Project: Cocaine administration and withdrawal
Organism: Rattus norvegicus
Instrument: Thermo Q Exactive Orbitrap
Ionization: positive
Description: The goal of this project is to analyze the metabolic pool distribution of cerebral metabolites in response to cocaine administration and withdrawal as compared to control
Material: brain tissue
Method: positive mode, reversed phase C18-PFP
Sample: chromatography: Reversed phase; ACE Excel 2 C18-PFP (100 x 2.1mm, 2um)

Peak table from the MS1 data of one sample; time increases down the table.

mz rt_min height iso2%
278.5 0.52 2.4e4 -
184.2 0.53 6.5e4 -
249.9 0.53 3.9e4 -
204.2 0.53 3.5e4 -
304.9 0.53 6.9e4 -
120.3 0.53 6.3e4 -
176.9 0.53 6.0e4 -
308.2 0.53 5.9e4 -
473.9 0.53 3.0e4 -
286.7 0.53 2.7e4 -
408.8 0.53 2.3e4 -
404.5 0.53 2.3e4 -
256.0 0.53 2.3e4 -
499.6 0.53 2.2e4 -
210.9 0.53 2.2e4 -
164.1 0.54 7.8e4 -
184.8 0.54 6.4e4 -
247.9 0.54 6.3e4 -
400.2 0.54 5.8e4 -
332.5 0.54 4.2e4 -
472.1 0.54 3.6e4 -
434.3 0.54 3.2e4 -
190.2 0.54 3.0e4 -
381.7 0.54 2.5e4 -
252.2 0.54 2.5e4 -
415.4 0.54 2.4e4 -
432.6 0.54 2.3e4 -
445.0 0.54 2.3e4 -
640.1 0.54 2.3e4 -
488.1 0.54 2.2e4 -
621.2 0.54 2.2e4 -
628.6 0.54 2.2e4 -
304.4 0.55 8.1e4 -
161.1 0.55 6.4e4 -
402.7 0.55 4.8e4 -
401.7 0.55 4.4e4 -
431.0 0.55 2.6e4 -
447.9 0.55 2.3e4 -
516.6 0.55 2.2e4 -
265.1 0.55 6.0e4 -
248.9 0.55 5.8e4 -
262.7 0.55 4.7e4 -
231.0 0.55 3.2e4 -
543.5 0.55 3.0e4 -
255.0 0.55 3.0e4 -
493.8 0.55 2.9e4 -
524.3 0.55 2.9e4 -
618.2 0.55 2.5e4 -
451.5 0.55 2.2e4 -
233.9 0.56 8.4e4 -
400.7 0.56 6.1e4 -
306.6 0.56 4.3e4 -
303.0 0.56 2.7e4 -
414.7 0.56 2.7e4 -
438.0 0.56 2.2e4 -
434.8 0.56 2.2e4 -
251.1 0.57 5.0e4 -
305.5 0.57 4.9e4 -
515.6 0.57 2.9e4 -
453.9 0.57 2.6e4 -
424.4 0.57 2.4e4 -
460.1 0.57 2.4e4 -
215.1 0.57 7.9e4 -
301.0 0.57 3.3e4 -
298.3 0.58 3.0e4 -
844.6 0.58 2.3e4 -
676.7 0.59 3.1e4 -
540.8 0.59 2.7e4 -
513.7 0.59 2.3e4 -
109.0 0.59 6.0e4 -
926.0 0.59 4.0e4 -
741.9 0.59 3.1e4 -
810.2 0.59 2.6e4 -
654.8 0.59 2.4e4 -
825.6 0.59 2.3e4 -
328.9 0.59 2.3e4 -
159.1 0.60 8.4e4 -
682.7 0.60 5.6e4 -
344.8 0.60 5.1e4 -
732.6 0.60 3.5e4 -
710.3 0.60 2.6e4 -
210.2 0.60 2.3e4 -
582.6 0.60 2.3e4 -
578.7 0.61 1.0e5 -
85.1 0.61 9.2e4 -
546.7 0.61 9.2e4 -
594.7 0.61 9.1e4 -
698.6 0.61 7.8e4 -
782.5 0.61 6.7e4 -
462.8 0.61 6.6e4 -
496.8 0.61 5.3e4 -
663.7 0.61 5.1e4 -
528.8 0.61 4.4e4 -
739.7 0.61 4.2e4 -
227.1 0.61 3.9e4 -
81.2 0.61 3.9e4 -
374.9 0.61 3.6e4 -
748.7 0.61 3.4e4 -
458.8 0.61 3.4e4 -
901.2 0.61 3.0e4 -
